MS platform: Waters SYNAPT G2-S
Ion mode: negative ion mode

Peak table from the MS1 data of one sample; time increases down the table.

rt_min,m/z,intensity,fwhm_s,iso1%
6.41,579.231,1.8e4,25,-
6.41,549.222,1.7e4,13,-
6.41,507.200,7.2e3,29,-
6.41,469.164,6.0e3,17,27
6.41,521.155,3.6e3,16,-
6.41,257.137,3.0e3,17,-
6.41,499.210,2.7e3,17,-
6.41,505.162,2.6e3,22,-
6.41,525.224,2.6e3,25,-
6.41,581.246,2.6e3,25,-
6.41,531.273,2.1e3,17,-
6.41,233.078,1.7e3,49,-
6.47,193.089,3.7e4,24,-
6.47,464.294,3.5e4,20,-
6.47,497.231,1.4e4,17,-
6.47,511.282,9.6e3,17,-
6.47,366.097,6.3e3,12,-
6.47,377.213,4.0e3,20,-
6.47,269.137,3.9e3,17,-
6.47,532.280,3.5e3,20,-
6.47,551.236,1.6e3,54,-
6.47,523.208,1.6e3,24,-
6.56,433.201,4.6e4,17,21
6.56,479.220,3.9e4,17,25
6.56,629.342,3.2e4,17,-
6.56,528.254,1.8e4,24,-
6.56,319.187,1.3e4,20,-
6.56,539.276,9.0e3,32,-
6.56,429.169,7.8e3,13,-
6.56,455.184,7.5e3,29,-
6.56,225.111,4.1e3,20,-
6.56,547.208,3.4e3,20,-
6.56,162.022,3.3e3,41,-
6.56,640.321,3.3e3,17,-
6.56,425.138,3.1e3,22,-
6.56,331.136,2.7e3,17,-
6.56,467.221,2.4e3,29,-
6.56,393.112,2.3e3,17,-
6.56,403.191,2.1e3,32,-
6.56,253.142,1.7e3,17,-
6.61,405.113,2.7e5,13,-
6.61,193.034,1.2e5,17,-
6.61,473.099,5.6e4,13,-
6.61,175.024,4.1e4,17,6
6.61,523.246,3.4e4,13,-
6.61,113.024,2.6e4,17,5
6.61,411.196,2.2e4,17,22
6.61,429.206,2.2e4,17,23
6.61,505.257,1.6e4,20,25
6.61,509.267,1.4e4,17,-
6.61,443.186,1.4e4,24,-
6.61,481.163,1.3e4,32,-
6.61,643.357,1.2e4,12,-
6.61,624.328,8.6e3,24,-
6.61,413.175,7.0e3,29,19
6.61,341.120,6.6e3,17,-
6.61,329.156,6.4e3,20,-
6.61,103.003,2.6e3,17,-
6.61,479.183,2.5e3,17,-
6.61,379.207,2.0e3,24,-
6.61,627.326,1.9e3,20,-
6.70,319.136,2.1e4,17,-
6.70,441.170,1.6e4,16,-
6.70,467.185,7.3e3,20,-
6.70,459.216,5.2e3,20,21
6.70,507.214,4.7e3,16,-
6.70,463.227,4.6e3,41,-
6.70,487.246,4.3e3,37,32
6.70,281.138,3.6e3,20,-
6.70,215.127,2.9e3,16,-
6.70,483.177,2.8e3,12,-
6.70,581.286,2.6e3,20,-
6.70,530.257,2.2e3,37,42
6.70,365.119,2.1e3,20,-
6.76,583.302,4.2e4,17,28
6.76,343.136,2.8e4,17,16
6.76,526.239,2.7e4,16,38
6.76,413.212,1.1e4,17,20
6.76,411.121,9.8e3,12,24
6.76,592.338,8.1e3,12,-
6.76,227.127,7.7e3,17,-
6.76,532.303,5.7e3,20,-
6.76,605.285,5.6e3,12,-
6.76,167.107,3.9e3,32,-
6.76,623.332,3.2e3,24,-
6.76,349.197,3.2e3,20,-
6.76,249.109,3.2e3,17,-
6.76,391.228,2.1e3,20,-
6.76,431.131,1.9e3,20,-
6.76,495.177,1.7e3,24,-
6.82,407.274,1.1e5,20,23
6.82,481.200,5.8e4,16,-
6.82,435.217,2.4e4,16,20
6.82,427.191,1.2e4,16,25
6.82,457.199,7.2e3,16,-
6.82,169.123,4.5e3,20,-
6.82,271.152,3.4e3,24,-
6.82,462.279,3.1e3,20,26
6.82,333.203,3.1e3,49,-
6.82,519.307,1.7e3,25,-
6.90,331.172,5.2e5,17,-
6.90,613.348,8.8e4,17,-
6.90,567.307,8.4e4,13,-
6.90,495.215,3.7e4,13,-
6.90,469.219,2.0e4,17,-
6.90,446.284,1.3e4,25,-
6.90,367.135,9.2e3,17,-
6.90,511.209,8.6e3,17,25
6.90,493.236,8.3e3,17,-
6.90,565.291,7.0e3,17,32
6.90,302.140,3.7e3,13,-
6.90,333.151,3.1e3,20,-
6.90,625.346,2.9e3,49,38
6.90,251.126,2.8e3,25,-
6.90,280.619,1.8e3,42,31
6.90,497.195,1.8e3,29,-
6.90,587.274,1.7e3,29,-
6.96,511.282,6.1e4,12,31
6.96,461.232,2.8e4,17,2
6.96,345.151,2.3e4,17,-
6.96,415.191,1.7e4,37,-
6.96,627.363,1.3e4,22,47
6.96,624.328,1.3e4,17,-
6.96,491.221,8.0e3,17,-
6.96,483.213,6.4e3,20,-
6.96,415.211,6.2e3,25,-
6.96,439.189,6.0e3,25,21
6.96,497.267,3.7e3,24,-
6.96,485.230,2.9e3,17,32
6.96,445.237,2.2e3,54,-
6.96,641.342,2.2e3,20,-
6.96,499.284,1.7e3,29,-
6.96,330.134,1.7e3,20,-
6.96,431.222,1.7e3,29,-
7.04,417.207,3.4e4,17,20
7.04,528.254,2.2e4,17,30
7.04,391.192,2.0e4,22,-
7.04,495.252,6.5e3,17,32
7.04,550.235,4.1e3,25,-
7.04,287.609,3.7e3,20,30
7.04,509.193,3.3e3,12,-
7.04,367.154,2.8e3,25,-
7.04,539.276,2.7e3,29,-
7.04,413.137,2.3e3,24,-
7.04,579.268,2.3e3,22,-
7.04,229.142,2.1e3,17,-
7.10,465.242,6.8e5,12,23
7.10,369.150,7.8e3,20,-
7.10,553.292,2.1e3,15,-
7.18,509.268,1.5e4,15,33
7.18,371.166,9.9e3,29,-
7.18,405.259,5.5e3,24,-
7.18,444.268,3.3e3,20,34
7.18,577.254,1.8e3,41,-
7.24,369.170,1.6e5,17,-
7.24,448.300,9.8e4,25,-
7.24,471.235,5.1e4,25,24
7.24,516.285,1.2e4,12,29
7.24,607.339,5.5e3,24,-
7.24,493.216,4.3e3,25,-
7.24,245.065,1.7e3,29,18
7.24,443.221,1.6e3,44,-
7.29,446.285,3.5e5,12,-
7.29,514.270,4.1e4,15,26
7.29,489.263,3.7e4,15,-
7.29,510.245,1.9e4,15,-
7.29,421.221,1.8e4,29,23
7.29,511.246,1.4e4,15,-
7.29,183.138,2.2e3,15,-
7.37,419.223,2.1e4,12,-
7.37,359.167,6.7e3,17,-
7.37,441.205,5.1e3,17,24
7.37,431.223,4.1e3,17,-
7.37,427.153,2.2e3,17,-
7.43,567.308,2.1e4,17,32
7.43,224.060,3.9e3,40,31
7.43,471.252,2.3e3,20,-
7.43,561.258,2.2e3,20,-
7.43,489.206,2.0e3,20,30
7.51,413.212,1.0e4,17,-
7.51,395.202,8.5e3,17,22
7.51,411.197,7.6e3,40,22
7.51,453.206,4.8e3,28,-
7.57,512.261,9.6e4,13,28
7.57,227.128,7.2e3,20,-
7.57,535.245,3.9e3,13,-
7.57,255.629,3.7e3,13,-
7.77,325.181,5.6e4,33,19
7.77,393.166,2.8e3,33,20
7.77,315.251,2.0e3,15,-
7.85,293.176,1.1e4,20,14
7.90,397.217,8.0e3,16,27
7.90,483.265,3.4e3,21,30
7.90,288.616,3.1e3,48,40
8.12,447.232,2.2e3,12,-
8.18,265.145,3.1e3,98,-
8.24,455.240,1.0e4,15,-
8.37,449.247,3.6e4,16,-
8.37,524.290,1.9e3,45,31
8.70,403.256,4.4e3,116,-
